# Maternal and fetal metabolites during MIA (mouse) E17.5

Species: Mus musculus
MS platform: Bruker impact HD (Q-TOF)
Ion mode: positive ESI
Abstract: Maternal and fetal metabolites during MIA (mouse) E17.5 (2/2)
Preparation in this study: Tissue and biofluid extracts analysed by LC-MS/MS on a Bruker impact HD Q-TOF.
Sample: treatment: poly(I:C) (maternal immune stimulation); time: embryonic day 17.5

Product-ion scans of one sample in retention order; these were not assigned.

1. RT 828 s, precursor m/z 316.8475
80.947:100 148.934:41 82.944:17 90.974:12 166.905:12 200.028:12 158.958:11 188.910:10 191.906:10 236.243:10 190.894:10 311.987:9 149.057:8 246.955:7 132.986:7 134.999:7 175.004:7 269.880:7

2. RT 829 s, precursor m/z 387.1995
387.199:100 385.253:51 218.923:15 283.159:10 80.947:10 318.996:8 217.928:7 329.159:6 345.270:6 163.001:6 229.067:6 265.844:6 205.047:5 341.212:5 385.203:5 123.047:5 150.932:5 191.907:4

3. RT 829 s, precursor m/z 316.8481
80.948:100 148.935:53 90.976:20 158.976:19 189.020:15 198.995:12 169.948:11 107.966:10 254.991:10 278.141:10 191.890:9 293.176:9 253.237:9 257.998:8 315.105:8 122.940:8 206.897:8 82.947:8

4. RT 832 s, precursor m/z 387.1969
387.196:100 385.257:43 216.926:19 319.009:8 80.946:8 219.034:6 385.181:6 341.192:5 218.917:5 135.003:4 385.387:4 148.933:4 292.864:3 176.061:3 346.988:3 384.967:3 90.971:3 158.967:3

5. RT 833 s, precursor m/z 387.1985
387.199:100 385.259:74 80.947:30 385.205:29 216.924:12 90.975:10 341.193:9 385.103:9 371.370:8 118.970:8 175.953:8 284.166:7 272.135:7 385.169:6 249.033:6 303.932:6 342.772:6 328.073:5

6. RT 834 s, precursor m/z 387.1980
387.199:100 385.253:30 80.946:24 385.279:19 216.920:17 341.194:16 218.919:14 140.076:9 90.976:9 342.200:9 163.029:7 385.329:7 148.985:7 376.385:7 204.985:6 216.775:6 303.859:6 112.118:6

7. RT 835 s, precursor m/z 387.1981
387.198:100 385.260:26 385.292:14 216.921:9 211.051:6 346.949:5 140.067:5 102.053:5 190.971:5 317.743:4 341.191:4 384.797:4 251.013:4 319.871:4 383.370:4 150.066:3 274.106:3 164.998:3

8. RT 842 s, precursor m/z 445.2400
445.242:100 80.946:14 443.298:12 443.322:10 90.975:9 216.923:7 82.944:6 425.008:6 399.225:6 140.045:5 277.055:4 206.895:4 226.942:4 208.964:4 194.117:3 221.152:3 302.961:3 180.079:3

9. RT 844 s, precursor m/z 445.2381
445.243:100 443.324:20 443.294:16 80.946:11 296.992:7 216.927:6 310.941:6 322.942:6 274.877:6 401.246:5 206.889:5 317.209:5 341.188:5 443.242:5 90.979:4 158.144:4 260.886:4 352.372:4

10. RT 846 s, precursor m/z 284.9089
216.922:100 283.144:52 80.949:28 218.917:22 283.268:21 263.891:16 242.286:14 261.892:13 221.128:12 225.976:11 238.877:11 75.106:11 243.283:10 154.967:10 247.092:9 82.949:9 283.107:8 226.951:8

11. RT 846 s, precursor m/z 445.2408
445.241:100 206.891:7 443.306:7 399.226:6 216.924:6 226.946:6 80.947:5 420.151:5 208.890:5 90.965:4 400.235:4 206.935:4 347.079:4 154.988:4 379.263:4 190.955:4 442.990:3 184.964:3

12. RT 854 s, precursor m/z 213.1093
213.109:100 130.088:36 135.118:11 97.102:8 196.091:8

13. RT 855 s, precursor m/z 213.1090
213.108:100 83.084:13 146.999:9 192.991:9 97.101:8 141.130:8 130.083:7

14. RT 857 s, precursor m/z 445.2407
445.242:100 216.923:16 443.341:13 443.267:10 399.232:9 80.948:7 302.022:6 388.991:6 182.195:5 277.106:5 242.279:5 221.964:5 89.059:4 148.035:4 202.864:4 241.022:4 115.963:4 196.857:4

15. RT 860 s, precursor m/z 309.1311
309.131:100 90.975:17 209.127:11 80.945:10 82.946:10 140.900:9 172.978:8 97.103:8 135.002:8 242.928:6 284.063:6 307.144:6 202.903:5 246.995:5 242.844:4

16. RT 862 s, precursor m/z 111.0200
97.011:100 106.014:78 90.950:62 88.006:48 100.012:46 101.008:42 109.017:34

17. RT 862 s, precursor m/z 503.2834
503.285:100 457.268:15 501.338:7 216.110:7 296.870:7 140.074:7 184.894:6 206.893:6 185.115:5 216.927:5 80.950:5 101.072:5 217.083:5 162.970:5 399.229:5 176.065:4 318.827:4 463.325:4

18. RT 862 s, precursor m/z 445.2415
445.242:100 443.295:19 216.922:18 80.947:16 399.241:10 404.972:10 276.894:8 107.964:8 190.904:8 250.935:7 443.341:7 310.852:7 226.121:6 362.157:6 378.930:6 132.988:5 141.161:5 195.004:5

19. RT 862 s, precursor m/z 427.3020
427.305:100 90.977:15 226.947:10 425.216:7 299.049:6 158.968:5 198.985:4 294.950:4 359.163:4 293.885:4 217.080:4 264.929:4 425.280:4 205.085:3 226.926:3 146.022:3 162.993:3 306.984:3

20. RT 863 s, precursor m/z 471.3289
471.330:100 216.921:11 200.951:5 425.290:5 222.976:3 273.250:3 310.837:3 336.910:3 402.833:3 348.926:3 403.310:3 469.304:3 206.891:3 276.884:3 468.899:3 302.904:3 400.921:3 411.000:3

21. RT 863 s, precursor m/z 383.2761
383.280:100 304.983:15 318.983:13 363.082:12 80.947:11 378.947:11 217.040:11 90.974:10 266.907:9 216.924:9 109.966:8 258.818:8 381.200:7 362.971:7 184.888:7 238.954:7 224.058:6 129.984:5

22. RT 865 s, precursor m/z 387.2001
387.198:100 385.250:24 216.924:20 341.193:8 80.947:7 320.862:5 218.929:5 384.375:4 385.083:4 134.998:4 163.000:4 316.929:4 184.893:4 385.188:4 344.796:3 184.956:3 227.059:3 90.975:3

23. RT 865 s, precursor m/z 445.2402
445.240:100 399.239:18 443.290:17 216.920:17 206.894:13 443.340:11 80.947:8 341.182:7 275.875:6 443.240:6 323.025:6 90.982:5 137.963:5 226.953:5 406.878:5 107.967:5 402.043:5 82.945:4

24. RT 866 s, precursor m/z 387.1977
387.199:100 385.264:43 216.923:15 80.947:11 90.970:8 135.001:8 341.195:8 82.944:7 218.916:5 342.189:5 316.999:5 271.081:4 145.009:4 274.952:4 322.966:4 327.197:4 184.875:3 328.812:3

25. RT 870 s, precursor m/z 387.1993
387.199:100 385.254:59 216.924:21 218.917:15 341.195:11 385.299:8 80.946:6 252.874:6 303.230:6 303.190:6 311.221:4 158.968:4 342.207:4 216.891:4 259.029:4 330.123:4 90.973:3 272.986:3

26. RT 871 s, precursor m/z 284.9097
216.924:100 242.284:61 80.949:37 90.976:30 283.146:17 283.013:15 148.936:15 216.895:15 223.204:13 228.145:13 116.977:12 244.286:10 158.960:9 162.998:9 80.926:8 254.886:8 283.199:8 243.288:8

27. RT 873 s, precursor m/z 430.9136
226.952:100 90.976:21 429.277:19 294.933:12 82.945:11 184.886:10 216.921:8 429.213:8 201.133:8 304.979:7 428.300:7 158.953:7 232.895:6 135.007:6 362.926:6 429.334:5 346.991:5 264.856:4

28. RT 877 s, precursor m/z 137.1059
137.108:100 117.958:13

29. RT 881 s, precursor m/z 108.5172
98.013:100 97.009:47 106.014:42 100.013:19 88.001:16 96.010:13 87.005:9 97.949:8

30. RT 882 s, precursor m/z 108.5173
98.013:100 87.005:84 96.009:54 97.009:45 106.014:34 86.005:30 93.012:10 97.952:9 104.998:8 85.946:7 92.967:7 95.032:7 94.012:7

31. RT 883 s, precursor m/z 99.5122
97.009:100 87.004:35 96.009:22 98.007:13 88.003:12 79.000:7 89.000:5 79.018:5 74.940:4

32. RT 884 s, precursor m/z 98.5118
87.004:100 96.009:76 97.010:38 77.997:11 90.947:7 88.002:6 88.020:4

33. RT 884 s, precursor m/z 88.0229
86.007:100 77.997:33 77.003:24 82.998:24 74.937:13

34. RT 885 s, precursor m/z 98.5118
96.008:100 87.004:87 97.011:18 95.010:9 88.024:9 77.997:4

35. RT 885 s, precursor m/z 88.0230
86.006:100 77.999:27 88.023:12

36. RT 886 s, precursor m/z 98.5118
87.004:100 96.009:86 97.008:23 90.949:12 88.004:9 86.004:5 95.010:5

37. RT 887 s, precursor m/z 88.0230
86.006:100 78.000:30 77.000:13

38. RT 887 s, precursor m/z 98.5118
96.009:100 87.004:82 95.010:10 86.006:7 77.999:6 97.009:5

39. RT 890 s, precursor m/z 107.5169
86.007:100 87.007:39 96.010:29 105.019:24 95.009:23 93.021:22 97.951:17 86.934:11 92.113:9 97.966:9 92.935:8 99.028:7

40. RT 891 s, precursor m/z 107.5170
86.007:100 95.011:84 87.005:42 96.010:26 93.022:20 90.950:17 105.029:17 77.004:13 88.949:12 104.016:12 88.932:10 98.010:10 89.948:8 97.950:6

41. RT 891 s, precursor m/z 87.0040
87.003:100 77.003:82

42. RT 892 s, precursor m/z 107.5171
95.012:100 86.008:93 97.952:26 77.001:24 87.003:20 98.013:12 99.011:12 99.945:10 97.009:9 96.000:8 88.929:6 88.949:6

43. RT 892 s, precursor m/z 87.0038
87.004:100 77.001:22 84.008:19

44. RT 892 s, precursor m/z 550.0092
526.993:100 527.494:25 538.499:15 133.969:15 115.959:12 528.000:5 526.497:4

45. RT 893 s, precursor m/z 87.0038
87.004:100 85.014:43

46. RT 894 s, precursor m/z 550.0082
526.994:100 133.971:19 527.495:15 115.959:15 538.502:11 527.992:9 247.934:6 321.926:5 537.002:5 526.497:4

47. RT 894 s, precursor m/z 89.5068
87.004:100 86.007:8 77.998:7

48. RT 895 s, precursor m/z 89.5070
87.004:100 86.006:9 77.999:5

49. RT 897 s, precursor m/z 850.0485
808.000:100 850.038:56 675.980:24 563.973:15 173.989:14 810.008:13 236.961:10 676.986:10 809.031:10 451.952:10 809.001:9 655.974:9 359.942:9 431.938:8 543.973:8 807.897:8 183.957:8 266.934:7

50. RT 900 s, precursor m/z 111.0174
87.004:100 96.010:70 99.948:10 90.948:9 105.015:6 77.999:6 106.017:5 97.010:5
